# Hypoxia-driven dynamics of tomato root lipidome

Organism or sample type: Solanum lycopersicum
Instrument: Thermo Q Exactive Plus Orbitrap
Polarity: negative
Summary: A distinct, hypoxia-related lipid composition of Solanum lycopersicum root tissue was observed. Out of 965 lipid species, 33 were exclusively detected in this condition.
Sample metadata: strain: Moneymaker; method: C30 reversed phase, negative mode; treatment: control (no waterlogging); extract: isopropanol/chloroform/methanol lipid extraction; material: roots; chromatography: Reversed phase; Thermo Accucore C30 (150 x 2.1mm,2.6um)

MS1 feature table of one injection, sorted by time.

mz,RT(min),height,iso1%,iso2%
112.980,23.42,2.3e5,-,-
130.928,23.42,2.3e5,-,-
112.981,23.42,1.8e5,-,-
694.636,23.42,1.6e5,-,-
158.968,23.42,1.2e5,-,-
930.725,23.42,8.3e4,74,-
294.950,23.42,7.7e4,-,-
144.916,23.42,6.3e4,-,-
158.990,23.42,5.9e4,-,-
261.914,23.44,1.4e5,-,-
437.206,23.44,1.3e5,-,-
260.916,23.44,7.4e4,-,-
433.369,23.44,5.5e4,-,-
724.647,23.47,2.6e5,57,-
838.631,23.47,2.3e5,68,15
792.634,23.47,6.7e4,-,-
112.998,23.50,7.5e4,-,-
127.039,23.50,7.0e4,-,-
146.922,23.52,3.0e5,-,-
112.998,23.58,9.2e4,-,-
883.667,23.64,2.5e5,66,22
952.738,23.64,7.2e4,53,-
898.699,23.65,1.3e5,56,-
975.563,23.70,1.1e5,64,21
127.039,23.70,9.5e4,-,-
894.621,23.72,6.1e4,45,-
100.924,23.76,2.2e5,-,-
712.646,23.78,4.6e5,49,14
383.259,23.78,3.7e5,-,-
133.922,23.78,3.6e5,-,-
158.967,23.78,7.1e4,-,-
597.189,23.81,3.1e5,36,-
643.179,23.81,2.8e5,46,19
415.224,23.81,1.8e5,-,-
780.634,23.81,1.6e5,36,-
173.925,23.81,7.1e4,-,-
115.915,23.81,6.9e4,-,-
144.959,23.81,6.3e4,-,-
131.034,23.83,2.3e5,-,-
147.920,23.83,2.2e5,-,-
551.199,23.83,2.0e5,30,-
437.206,23.83,1.9e5,-,-
114.988,23.83,1.7e5,-,-
128.927,23.83,1.1e5,-,-
407.169,23.83,8.5e4,-,-
158.892,23.83,8.0e4,-,-
158.980,23.83,5.7e4,-,-
288.865,23.83,5.6e4,-,-
145.930,23.86,2.5e5,-,-
384.263,23.86,1.3e5,-,-
101.923,23.86,1.1e5,-,-
353.212,23.86,1.1e5,33,-
115.924,23.86,1.0e5,-,-
112.979,23.86,9.1e4,-,-
158.909,23.86,8.4e4,-,-
101.940,23.86,7.0e4,-,-
116.931,23.86,6.8e4,-,-
189.920,23.89,3.8e5,-,-
142.928,23.89,3.7e5,-,-
121.028,23.89,2.6e5,-,-
160.917,23.89,2.1e5,-,-
131.914,23.89,1.7e5,11,-
160.978,23.89,1.7e5,-,-
118.935,23.89,1.4e5,-,-
112.998,23.89,8.7e4,-,-
100.945,23.89,5.5e4,-,-
190.920,23.89,5.3e4,-,-
838.624,23.92,2.8e5,54,-
792.634,23.92,2.6e5,53,-
112.987,23.92,1.9e5,-,-
159.040,23.92,8.2e4,-,-
115.923,23.92,8.0e4,-,-
134.893,23.94,4.9e5,-,-
224.880,23.94,1.6e5,-,-
136.890,23.94,1.5e5,-,-
127.039,23.94,9.8e4,-,-
158.969,23.94,7.7e4,-,-
119.923,23.94,5.9e4,-,-
115.941,23.94,5.6e4,-,-
112.991,23.94,5.3e4,-,-
112.980,23.97,2.4e5,-,-
112.945,23.97,2.0e5,-,-
115.879,23.97,8.5e4,-,-
189.888,23.97,7.9e4,-,-
115.916,23.97,7.4e4,-,-
483.196,23.97,7.3e4,36,-
299.919,23.97,6.6e4,-,-
271.016,23.97,6.2e4,-,-
583.136,23.97,6.0e4,-,-
116.886,23.97,5.8e4,-,-
194.882,23.97,5.2e4,-,-
114.933,24.00,4.8e5,-,-
133.922,24.00,4.6e5,12,-
370.222,24.00,4.5e5,-,-
222.878,24.00,4.2e5,-,-
216.879,24.00,2.6e5,-,-
220.877,24.00,2.4e5,-,-
130.928,24.00,2.3e5,-,-
213.910,24.00,1.9e5,12,-
228.905,24.00,1.6e5,-,-
221.878,24.00,1.5e5,-,-
218.877,24.00,1.4e5,-,-
259.901,24.00,1.3e5,-,-
334.855,24.00,1.3e5,-,-
199.850,24.00,1.2e5,-,-
156.894,24.00,1.2e5,-,-
188.887,24.00,1.1e5,-,-
187.888,24.00,1.1e5,-,-
160.990,24.00,9.6e4,-,-
101.940,24.00,9.0e4,-,-
176.912,24.00,8.9e4,-,-
237.080,24.00,8.8e4,-,-
212.849,24.00,8.6e4,-,-
256.906,24.00,7.9e4,-,-
135.894,24.00,7.0e4,-,-
210.848,24.00,6.7e4,-,-
201.858,24.00,6.4e4,-,-
183.897,24.00,6.3e4,-,-
343.853,24.00,5.7e4,-,-
234.929,24.00,5.5e4,-,-
112.972,24.00,5.5e4,-,-
170.832,24.00,5.3e4,-,-
118.923,24.02,5.2e5,-,-
101.932,24.02,4.5e5,5,-
200.858,24.02,3.4e5,-,-
113.023,24.02,2.7e5,-,-
219.878,24.02,2.4e5,-,-
112.980,24.02,2.4e5,-,-
248.960,24.02,2.2e5,-,-
162.892,24.02,2.0e5,-,-
336.856,24.02,1.9e5,11,36
190.888,24.02,1.7e5,-,-
160.892,24.02,1.5e5,-,-
342.855,24.02,1.4e5,-,-
341.857,24.02,1.4e5,-,-
134.921,24.02,1.3e5,-,-
330.857,24.02,1.2e5,-,-
210.916,24.02,1.1e5,-,-
333.856,24.02,1.1e5,-,-
290.866,24.02,1.0e5,-,-
157.900,24.02,9.3e4,-,-
115.961,24.02,7.9e4,-,-
159.039,24.02,7.7e4,-,-
332.855,24.02,7.7e4,-,-
206.883,24.02,7.4e4,-,-
335.856,24.02,7.2e4,-,-
192.890,24.02,6.6e4,-,-
251.885,24.02,6.5e4,-,-
186.887,24.02,6.4e4,-,-
319.873,24.02,6.3e4,-,-
112.981,24.05,2.2e5,-,-
112.946,24.05,1.4e5,-,-
303.898,24.05,1.1e5,-,-
180.972,24.05,1.0e5,-,-
184.889,24.05,9.8e4,-,-
161.893,24.05,9.7e4,-,-
164.894,24.05,8.6e4,-,-
115.959,24.05,8.4e4,-,-
160.934,24.05,7.5e4,-,-
257.908,24.05,6.7e4,-,-
236.930,24.05,6.3e4,-,-
233.930,24.05,6.0e4,-,-
332.827,24.05,5.9e4,-,-
209.849,24.05,5.9e4,-,-
214.909,24.05,5.8e4,-,-
204.882,24.05,5.6e4,-,-
113.024,24.08,2.7e5,-,-
814.634,24.08,1.0e5,-,-
127.039,24.08,9.3e4,-,-
294.950,24.08,7.9e4,-,-
822.644,24.08,5.4e4,-,-
340.859,24.08,5.3e4,-,-
754.657,24.10,2.0e5,45,-
239.060,24.10,7.8e4,-,-
313.079,24.10,6.6e4,-,-
928.701,24.13,2.4e5,62,25
868.634,24.13,6.0e4,61,-
307.904,24.13,5.5e4,-,-
912.715,24.18,5.8e4,64,-
860.661,24.23,8.2e4,15,-
983.732,24.26,2.1e5,60,18
840.648,24.27,2.4e5,53,18
112.945,24.27,1.2e5,-,-
991.746,24.30,1.5e5,66,22
113.023,24.33,2.4e5,-,-
726.662,24.36,2.3e5,42,-
794.649,24.36,5.8e4,-,-
184.889,24.39,1.0e5,-,-
187.888,24.39,9.2e4,-,-
164.894,24.39,6.6e4,-,-
158.981,24.39,6.3e4,-,-
113.925,24.41,3.5e5,-,-
222.878,24.41,3.5e5,-,-
133.922,24.41,3.5e5,9,-
101.932,24.41,2.8e5,-,-
117.918,24.41,2.5e5,-,-
142.928,24.41,2.5e5,-,-
258.901,24.41,2.4e5,-,-
219.878,24.41,2.4e5,-,-
852.648,24.41,2.3e5,65,13
112.980,24.41,2.3e5,-,-
112.945,24.41,2.2e5,-,-
145.930,24.41,2.1e5,-,-
220.877,24.41,2.0e5,-,-
216.879,24.41,2.0e5,-,-
643.179,24.41,1.8e5,63,-
162.892,24.41,1.6e5,-,-
224.880,24.41,1.5e5,-,-
200.858,24.41,1.4e5,-,-
190.888,24.41,1.3e5,-,-
136.890,24.41,1.3e5,-,-
221.878,24.41,1.2e5,-,-
218.877,24.41,1.2e5,-,-
213.910,24.41,1.1e5,-,-
188.887,24.41,1.0e5,-,-
156.894,24.41,1.0e5,-,-
911.684,24.41,9.2e4,62,-
336.856,24.41,9.1e4,-,-
127.039,24.41,9.1e4,-,-
134.921,24.41,8.9e4,-,-
333.856,24.41,8.7e4,-,-
118.935,24.41,8.4e4,-,-
157.900,24.41,8.2e4,-,-
248.960,24.41,7.8e4,-,-
180.972,24.41,7.1e4,-,-
176.912,24.41,6.8e4,-,-
161.893,24.41,6.8e4,-,-
186.887,24.41,6.6e4,-,-
330.857,24.41,5.6e4,-,-
101.940,24.41,5.5e4,-,-
290.866,24.41,5.4e4,-,-
128.927,24.41,5.4e4,-,-
206.883,24.41,5.3e4,-,-
135.894,24.41,5.3e4,-,-
259.901,24.41,5.2e4,-,-
114.933,24.44,2.9e5,-,-
189.920,24.44,2.8e5,-,-
130.928,24.44,1.5e5,-,-
916.701,24.44,1.4e5,63,-
738.662,24.44,1.4e5,43,-
131.914,24.44,1.3e5,-,-
160.917,24.44,1.2e5,-,-
173.925,24.44,7.7e4,-,-
192.890,24.44,7.5e4,-,-
102.931,24.44,7.2e4,-,-
158.967,24.44,7.0e4,-,-
115.915,24.44,6.3e4,-,-
299.919,24.44,5.9e4,-,-
334.855,24.44,5.8e4,-,-
257.908,24.44,5.5e4,-,-
134.893,24.47,3.5e5,-,-
112.987,24.47,1.5e5,-,-
212.849,24.47,1.0e5,-,-
206.850,24.47,7.6e4,-,-
101.923,24.47,6.8e4,-,-
113.023,24.49,2.5e5,-,-
124.990,24.49,6.0e4,-,-
112.981,24.52,1.6e5,-,-
209.849,24.52,7.1e4,-,-
210.848,24.52,7.1e4,-,-
416.227,24.52,6.1e4,-,-
383.259,24.54,4.3e5,31,7
437.206,24.54,1.7e5,23,-
112.998,24.54,8.3e4,-,-
793.657,24.54,6.9e4,-,-
214.851,24.54,5.5e4,-,-
112.980,24.57,2.0e5,-,-
145.926,24.57,5.6e4,-,-
233.930,24.60,6.5e4,-,-
872.670,24.62,3.9e5,-,-
113.925,24.62,3.3e5,-,-
551.199,24.62,2.1e5,21,-
353.212,24.62,1.1e5,-,-
726.662,24.62,9.0e4,-,-
341.240,24.62,5.8e4,-,-
768.673,24.62,5.5e4,-,-
159.039,24.62,5.3e4,-,-
226.978,24.65,3.4e5,-,-
597.189,24.65,2.5e5,42,-
235.085,24.65,1.7e5,-,-
997.747,24.65,1.7e5,51,-
248.960,24.65,1.3e5,-,-
160.892,24.65,1.2e5,-,-
407.169,24.65,8.9e4,-,-
236.930,24.65,6.4e4,-,-
193.027,24.65,5.7e4,-,-
144.959,24.65,5.5e4,-,-
127.039,24.68,9.4e4,-,-
845.651,24.68,9.3e4,55,-
112.998,24.68,8.0e4,-,-
852.639,24.73,5.3e4,49,-
738.662,24.75,3.1e5,49,13
873.674,24.75,1.3e5,-,-
239.060,24.76,9.4e4,-,-
165.040,24.76,7.9e4,-,-
313.079,24.76,7.6e4,-,-
828.649,24.82,3.9e5,49,16
613.557,24.85,1.1e5,42,-
193.038,24.85,5.9e4,-,-
551.199,24.88,3.1e5,32,-
597.189,24.88,3.0e5,-,-
942.717,24.88,2.9e5,50,19
133.922,24.88,2.9e5,-,-
236.083,24.88,1.9e5,-,-
131.914,24.88,1.3e5,-,-
159.893,24.88,1.3e5,-,-
134.921,24.88,8.8e4,-,-
288.865,24.88,8.4e4,-,-
158.892,24.88,8.3e4,-,-
117.924,24.88,8.0e4,-,-
236.930,24.88,6.1e4,-,-
118.931,24.88,5.9e4,-,-
483.196,24.88,5.4e4,-,-
147.920,24.91,2.3e5,-,-
101.932,24.91,2.3e5,-,-
112.981,24.91,2.1e5,-,-
342.855,24.91,1.7e5,-,-
145.930,24.91,1.7e5,-,-
130.928,24.91,1.5e5,-,-
341.857,24.91,1.2e5,-,-
173.925,24.91,7.2e4,-,-
287.866,24.91,7.1e4,-,-
161.893,24.91,7.0e4,-,-
106.917,24.91,7.0e4,-,-
284.867,24.91,6.7e4,-,-
158.967,24.91,5.7e4,-,-
322.798,24.91,5.7e4,-,-
100.945,24.91,5.5e4,-,-
128.927,24.91,5.3e4,-,-
113.024,24.93,3.0e5,-,-
112.980,24.93,2.6e5,-,-
188.887,24.93,1.3e5,-,-
184.889,24.93,1.1e5,-,-
290.866,24.93,1.1e5,-,-
183.897,24.93,9.3e4,-,-
206.972,24.93,8.8e4,-,-
118.935,24.93,7.7e4,-,-
332.827,24.93,6.7e4,-,-
158.990,24.93,6.3e4,-,-
248.960,24.96,4.3e5,-,-
222.878,24.96,3.9e5,-,-
118.923,24.96,3.0e5,-,-
189.920,24.96,2.4e5,-,-
142.928,24.96,2.3e5,-,-
258.901,24.96,2.2e5,-,-
216.879,24.96,2.1e5,-,-
160.892,24.96,1.3e5,-,-
980.770,24.96,1.2e5,57,-
407.169,24.96,1.2e5,22,-
127.039,24.96,9.9e4,-,-
197.962,24.96,8.7e4,-,-
299.919,24.96,7.7e4,-,-
101.923,24.96,7.3e4,-,-
176.912,24.96,6.5e4,-,-
257.908,24.96,6.2e4,-,-
102.931,24.96,6.2e4,-,-
343.853,24.96,5.6e4,-,-
259.901,24.96,5.4e4,-,-
145.923,24.99,5.0e5,-,-
156.980,24.99,4.5e5,-,-
113.925,24.99,3.4e5,-,-
114.933,24.99,2.6e5,-,-
219.878,24.99,2.4e5,-,-
112.945,24.99,2.3e5,-,-
162.892,24.99,1.9e5,-,-
114.988,24.99,1.7e5,-,-
224.880,24.99,1.7e5,-,-
221.878,24.99,1.6e5,-,-
190.888,24.99,1.6e5,-,-
218.877,24.99,1.6e5,-,-
160.917,24.99,1.4e5,-,-
180.972,24.99,1.3e5,-,-
213.910,24.99,1.3e5,-,-
200.858,24.99,1.2e5,-,-
156.894,24.99,1.1e5,-,-
598.191,24.99,1.1e5,25,-
336.856,24.99,1.0e5,-,-
294.950,24.99,9.9e4,-,-
271.016,24.99,9.3e4,-,-
210.916,24.99,8.1e4,-,-
164.894,24.99,7.9e4,-,-
333.856,24.99,7.6e4,-,-
192.890,24.99,7.1e4,-,-
157.900,24.99,6.9e4,-,-
334.855,24.99,6.8e4,-,-
319.873,24.99,6.7e4,-,-
280.898,24.99,6.5e4,-,-
330.857,24.99,6.0e4,-,-
241.856,24.99,5.6e4,-,-
170.832,24.99,5.5e4,-,-
196.878,24.99,5.4e4,-,-
134.893,25.01,3.5e5,-,-
220.877,25.01,2.7e5,-,-
100.925,25.01,2.1e5,-,-
437.206,25.01,2.0e5,28,-
643.179,25.01,1.5e5,66,17
118.926,25.01,1.5e5,-,-
187.888,25.01,1.0e5,-,-
189.888,25.01,7.2e4,-,-
251.885,25.01,6.2e4,-,-
